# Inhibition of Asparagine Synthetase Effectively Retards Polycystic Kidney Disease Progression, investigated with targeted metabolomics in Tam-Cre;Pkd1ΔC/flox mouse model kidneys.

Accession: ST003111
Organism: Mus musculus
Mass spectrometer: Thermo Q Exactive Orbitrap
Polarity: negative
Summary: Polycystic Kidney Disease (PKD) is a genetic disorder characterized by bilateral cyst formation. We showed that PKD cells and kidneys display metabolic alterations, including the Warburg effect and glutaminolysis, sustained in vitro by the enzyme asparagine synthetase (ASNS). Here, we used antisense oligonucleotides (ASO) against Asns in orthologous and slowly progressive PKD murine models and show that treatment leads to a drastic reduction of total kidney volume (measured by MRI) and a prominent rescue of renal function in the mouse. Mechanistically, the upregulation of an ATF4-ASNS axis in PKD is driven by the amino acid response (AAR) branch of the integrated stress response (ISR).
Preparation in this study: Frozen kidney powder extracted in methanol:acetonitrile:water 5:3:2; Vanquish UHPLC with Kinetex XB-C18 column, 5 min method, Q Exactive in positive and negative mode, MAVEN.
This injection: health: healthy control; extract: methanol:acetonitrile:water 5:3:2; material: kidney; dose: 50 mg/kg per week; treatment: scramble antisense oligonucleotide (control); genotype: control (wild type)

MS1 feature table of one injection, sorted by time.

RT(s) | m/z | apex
129 | 375.277 | 1.7e5
129 | 261.985 | 7.8e4
129 | 285.207 | 4.5e5
129 | 459.202 | 3.9e5
129 | 827.564 | 3.2e5
129 | 367.161 | 3.0e5
129 | 366.168 | 3.0e5
129 | 412.171 | 2.3e5
129 | 297.207 | 1.1e5
129 | 654.360 | 9.7e4
129 | 313.165 | 7.3e4
129 | 373.045 | 6.5e4
130 | 383.175 | 5.8e5
130 | 839.487 | 5.7e5
130 | 241.181 | 5.0e5
130 | 371.066 | 1.2e5
130 | 373.278 | 1.0e5
130 | 118.016 | 9.0e4
130 | 888.576 | 9.0e4
130 | 299.165 | 8.5e4
130 | 404.256 | 7.7e4
130 | 387.276 | 6.9e4
130 | 736.519 | 3.5e5
130 | 565.396 | 1.1e5
130 | 541.305 | 9.2e4
130 | 523.295 | 8.3e4
130 | 410.273 | 8.1e4
130 | 281.249 | 7.9e4
130 | 387.239 | 7.5e4
130 | 365.181 | 7.4e4
130 | 305.186 | 7.3e4
130 | 329.234 | 6.4e4
130 | 631.516 | 1.9e5
130 | 223.028 | 1.7e5
130 | 390.276 | 1.1e5
130 | 375.218 | 9.4e4
130 | 495.300 | 8.8e4
130 | 585.492 | 7.7e4
130 | 187.098 | 7.5e4
130 | 461.349 | 7.0e4
130 | 389.292 | 4.4e5
130 | 389.234 | 1.9e5
130 | 293.176 | 1.6e5
130 | 638.277 | 1.5e5
130 | 365.203 | 1.2e5
130 | 556.318 | 1.1e5
130 | 765.471 | 1.1e5
130 | 885.550 | 7.4e4
130 | 587.239 | 6.5e4
131 | 96.168 | 5.3e5
131 | 96.279 | 2.5e5
131 | 579.357 | 2.5e5
131 | 435.278 | 2.1e5
131 | 97.328 | 2.0e5
131 | 253.181 | 1.5e5
131 | 965.428 | 1.5e5
131 | 421.263 | 1.5e5
131 | 307.078 | 1.3e5
131 | 365.233 | 1.2e5
131 | 384.176 | 8.6e4
131 | 431.176 | 8.1e4
131 | 194.082 | 4.6e5
131 | 297.171 | 2.1e5
131 | 312.255 | 1.1e5
131 | 489.147 | 9.7e4
131 | 455.267 | 9.6e4
131 | 315.197 | 9.4e4
131 | 503.163 | 8.7e4
131 | 366.163 | 3.2e5
131 | 391.270 | 6.1e4
131 | 267.197 | 2.5e5
131 | 741.471 | 8.1e4
131 | 392.292 | 6.4e4
132 | 327.218 | 2.4e5
132 | 183.139 | 2.0e5
132 | 403.252 | 2.0e5
132 | 521.397 | 1.9e5
132 | 93.501 | 1.3e5
132 | 93.824 | 1.2e5
132 | 341.233 | 7.0e4
132 | 155.071 | 6.5e4
132 | 525.435 | 3.2e5
132 | 413.166 | 1.7e5
132 | 501.344 | 1.3e5
132 | 343.249 | 1.1e5
132 | 893.611 | 9.3e4
132 | 199.134 | 6.5e4
132 | 490.892 | 2.1e5
132 | 421.299 | 1.7e5
132 | 316.908 | 1.3e5
132 | 253.145 | 1.0e5
132 | 531.333 | 7.2e4
133 | 430.871 | 6.5e5
133 | 426.877 | 3.5e5
133 | 90.834 | 3.3e5
133 | 83.025 | 3.1e5
133 | 474.879 | 2.7e5
133 | 417.268 | 2.5e5
133 | 476.876 | 2.5e5
133 | 432.868 | 2.3e5
133 | 488.895 | 2.1e5
133 | 318.905 | 1.9e5
133 | 597.368 | 1.5e5
133 | 472.882 | 1.4e5
133 | 618.485 | 1.4e5
133 | 99.020 | 9.1e4
133 | 311.223 | 4.7e5
133 | 389.273 | 4.4e5
133 | 135.895 | 4.1e5
133 | 389.322 | 4.1e5
133 | 269.212 | 3.6e5
133 | 225.150 | 3.3e5
133 | 391.289 | 2.8e5
133 | 97.328 | 2.7e5
133 | 381.195 | 2.3e5
133 | 405.304 | 2.3e5
133 | 339.236 | 1.8e5
133 | 385.260 | 1.7e5
133 | 687.578 | 1.6e5
133 | 363.185 | 1.3e5
133 | 137.892 | 1.2e5
133 | 405.286 | 1.1e5
133 | 387.294 | 1.1e5
133 | 348.203 | 9.6e4
133 | 551.363 | 9.3e4
133 | 329.233 | 8.8e4
133 | 285.083 | 8.2e4
133 | 427.190 | 7.7e4
133 | 339.254 | 6.7e4
133 | 90.946 | 5.9e5
133 | 473.385 | 5.5e5
133 | 611.402 | 4.7e5
133 | 315.254 | 4.0e5
133 | 446.170 | 3.6e5
133 | 917.427 | 3.5e5
133 | 378.294 | 3.1e5
133 | 418.344 | 3.0e5
133 | 427.182 | 2.7e5
133 | 509.261 | 2.6e5
133 | 299.223 | 2.2e5
133 | 361.278 | 2.1e5
133 | 653.358 | 2.0e5
133 | 256.236 | 1.8e5
133 | 779.590 | 1.5e5
133 | 404.328 | 1.4e5
133 | 389.336 | 1.3e5
133 | 547.422 | 1.2e5
133 | 967.443 | 1.1e5
133 | 127.040 | 8.9e4
133 | 427.201 | 6.9e4
133 | 384.177 | 6.7e4
133 | 91.305 | 6.3e4
133 | 355.107 | 6.0e4
133 | 385.154 | 6.0e4
133 | 403.289 | 6.9e5
133 | 587.471 | 4.6e5
133 | 96.391 | 3.8e5
133 | 343.267 | 1.9e5
133 | 96.503 | 1.8e5
133 | 539.326 | 8.4e4
133 | 564.383 | 7.6e4
133 | 253.181 | 6.1e4
134 | 426.187 | 3.8e5
134 | 297.047 | 3.0e5
134 | 353.207 | 2.9e5
134 | 419.151 | 2.1e5
134 | 879.503 | 1.4e5
134 | 536.407 | 1.2e5
134 | 314.078 | 5.9e5
134 | 403.325 | 5.4e5
134 | 315.075 | 4.5e5
134 | 249.150 | 3.3e5
134 | 748.521 | 2.1e5
134 | 189.165 | 1.9e5
134 | 136.863 | 1.7e5
134 | 892.607 | 1.6e5
134 | 322.216 | 1.5e5
134 | 722.513 | 1.1e5
134 | 579.390 | 9.6e4
134 | 213.077 | 6.8e4
134 | 611.037 | 5.8e5
134 | 597.021 | 4.0e5
134 | 806.497 | 3.1e5
134 | 788.545 | 3.0e5
134 | 835.533 | 2.8e5
134 | 617.482 | 2.3e5
134 | 474.388 | 2.1e5
134 | 805.503 | 1.6e5
134 | 794.531 | 1.4e5
134 | 315.196 | 1.4e5
134 | 343.228 | 1.1e5
134 | 878.592 | 8.1e4
134 | 407.266 | 5.5e5
134 | 507.304 | 4.3e5
134 | 763.512 | 3.5e5
134 | 563.450 | 3.4e5
134 | 88.279 | 3.1e5
134 | 93.725 | 3.0e5
134 | 392.317 | 2.6e5
134 | 893.427 | 1.7e5
134 | 123.902 | 1.7e5
134 | 93.836 | 1.6e5
134 | 457.212 | 1.4e5
134 | 325.239 | 1.2e5
134 | 725.995 | 1.0e5
134 | 128.035 | 6.9e4
134 | 97.579 | 6.6e4
135 | 786.529 | 5.1e5
135 | 404.292 | 2.0e5
135 | 134.047 | 1.7e5
135 | 388.155 | 1.6e5
135 | 723.479 | 1.6e5
135 | 760.513 | 1.4e5
135 | 595.388 | 1.1e5
135 | 833.517 | 1.1e5
135 | 780.518 | 1.0e5
135 | 452.294 | 1.0e5
135 | 926.522 | 9.8e4
135 | 816.533 | 9.0e4
135 | 243.197 | 6.3e5
135 | 78.919 | 5.5e5
135 | 782.498 | 4.9e5
135 | 116.926 | 3.7e5
135 | 855.502 | 3.6e5
135 | 772.528 | 2.8e5
135 | 717.471 | 2.4e5
135 | 375.278 | 2.4e5
135 | 579.412 | 2.0e5
135 | 837.548 | 1.2e5
135 | 90.059 | 1.1e5
135 | 592.364 | 1.0e5
135 | 297.280 | 9.2e4
135 | 787.511 | 9.1e4
135 | 784.516 | 8.9e4
135 | 724.988 | 8.7e4
135 | 645.532 | 3.4e5
135 | 838.559 | 1.5e5
135 | 241.217 | 1.0e5
135 | 96.727 | 8.4e4
135 | 84.009 | 8.1e4
135 | 136.863 | 3.0e5
135 | 147.959 | 1.8e5
135 | 248.582 | 1.1e5
135 | 168.989 | 1.0e5
135 | 217.072 | 6.4e4
136 | 97.328 | 2.6e5
136 | 175.113 | 1.5e5
136 | 408.269 | 1.4e5
136 | 611.329 | 1.3e5
136 | 288.218 | 1.3e5
136 | 841.502 | 1.3e5
136 | 455.268 | 1.2e5
136 | 393.312 | 1.1e5
136 | 82.610 | 1.0e5
136 | 461.349 | 9.9e4
136 | 713.494 | 8.3e4
136 | 136.893 | 6.1e4
136 | 272.231 | 2.6e5
136 | 302.234 | 2.4e5
136 | 107.923 | 1.4e5
136 | 383.280 | 1.1e5
136 | 435.260 | 6.5e4
136 | 327.254 | 3.6e5
136 | 295.228 | 2.2e5
136 | 325.079 | 2.2e5
136 | 293.212 | 1.7e5
136 | 624.204 | 1.6e5
136 | 539.326 | 8.9e4
136 | 677.450 | 7.1e4
137 | 91.058 | 6.6e5
137 | 469.283 | 2.3e5
137 | 261.985 | 6.1e4
137 | 723.497 | 1.2e5
137 | 136.863 | 2.7e5
137 | 145.051 | 1.1e5
137 | 192.377 | 9.6e4
137 | 161.046 | 8.1e4
137 | 185.082 | 6.5e4
137 | 386.273 | 7.3e5
137 | 85.612 | 6.5e5
137 | 99.926 | 2.5e5
137 | 902.603 | 2.1e5
137 | 399.275 | 1.6e5
137 | 599.508 | 1.3e5
137 | 160.937 | 1.2e5
137 | 85.724 | 1.1e5
137 | 481.302 | 9.9e4
137 | 527.253 | 9.7e4
137 | 809.514 | 8.6e4
137 | 229.072 | 8.3e4
138 | 919.444 | 2.6e5
138 | 869.427 | 2.5e5
138 | 91.281 | 1.8e5
138 | 725.493 | 1.6e5
138 | 719.466 | 1.6e5
138 | 891.539 | 1.5e5
138 | 503.359 | 1.3e5
138 | 781.503 | 1.1e5
138 | 267.197 | 1.1e5
138 | 204.881 | 1.1e5
138 | 319.228 | 8.5e4
138 | 409.262 | 8.1e4
138 | 93.824 | 8.1e4
138 | 133.992 | 6.3e4
138 | 126.965 | 6.7e5
138 | 122.976 | 1.6e5
138 | 425.364 | 1.1e5
138 | 761.534 | 1.1e5
138 | 766.510 | 1.0e5
138 | 783.520 | 9.4e4
138 | 82.954 | 9.4e4
138 | 136.965 | 6.7e4
138 | 197.155 | 6.1e5
138 | 134.865 | 5.1e5
138 | 527.450 | 2.0e5
138 | 421.148 | 9.7e4
138 | 327.180 | 8.1e4
138 | 375.279 | 2.0e5
138 | 613.033 | 1.4e5
138 | 397.254 | 8.6e4
138 | 774.536 | 8.4e4
138 | 595.890 | 7.0e4
139 | 166.994 | 3.5e5
139 | 88.391 | 1.9e5
139 | 673.481 | 1.0e5
139 | 343.177 | 8.5e4
139 | 671.466 | 8.2e4
139 | 215.056 | 8.1e4
139 | 135.971 | 7.3e4
139 | 780.519 | 7.2e4
139 | 83.025 | 5.9e5
139 | 368.193 | 1.4e5
139 | 758.477 | 1.2e5
139 | 93.949 | 8.4e4
139 | 793.537 | 8.2e4
139 | 128.036 | 6.7e4
139 | 140.986 | 6.5e4
139 | 97.947 | 6.9e5
139 | 470.261 | 3.7e5
139 | 98.059 | 3.0e5
139 | 611.384 | 2.7e5
139 | 831.503 | 2.6e5
139 | 765.508 | 2.5e5
139 | 160.937 | 1.9e5
139 | 412.171 | 1.3e5
139 | 341.270 | 1.3e5
139 | 199.007 | 1.1e5
139 | 848.544 | 1.1e5
139 | 213.077 | 9.3e4
139 | 724.485 | 9.0e4
139 | 720.470 | 8.8e4
139 | 128.933 | 7.4e4
139 | 887.559 | 7.2e4
139 | 443.260 | 7.1e4
140 | 525.201 | 1.9e5
140 | 112.955 | 1.6e5
140 | 740.520 | 1.4e5
140 | 412.289 | 1.1e5
140 | 757.503 | 9.2e4
140 | 841.524 | 9.1e4
140 | 779.590 | 8.0e4
140 | 345.168 | 1.3e5
140 | 196.029 | 9.9e4
140 | 127.001 | 6.6e4
140 | 565.466 | 4.4e5
140 | 491.359 | 3.3e5
140 | 125.900 | 8.8e4
140 | 164.021 | 8.4e4
140 | 417.172 | 7.5e4
140 | 227.015 | 7.5e4
140 | 515.450 | 7.1e5
140 | 541.375 | 2.8e5
140 | 88.391 | 2.7e5
140 | 136.863 | 2.4e5
140 | 874.608 | 1.9e5
140 | 88.503 | 1.3e5
140 | 72.993 | 9.9e4
140 | 563.249 | 8.9e4
140 | 277.184 | 6.9e4
140 | 229.108 | 6.8e4
141 | 134.866 | 3.1e5
141 | 319.228 | 2.0e5
141 | 285.244 | 1.8e5
141 | 247.170 | 1.7e5
141 | 713.494 | 1.2e5
141 | 159.942 | 1.0e5
141 | 112.988 | 9.8e4
141 | 241.108 | 7.7e4
141 | 787.511 | 6.2e4
141 | 734.477 | 2.2e5
141 | 789.527 | 1.0e5
141 | 404.328 | 9.0e4
141 | 551.363 | 8.8e4
141 | 568.982 | 1.3e5
141 | 313.078 | 6.8e4
141 | 389.294 | 5.4e5
141 | 603.482 | 4.8e5
141 | 579.391 | 2.8e5
141 | 445.239 | 2.3e5
141 | 345.244 | 1.8e5
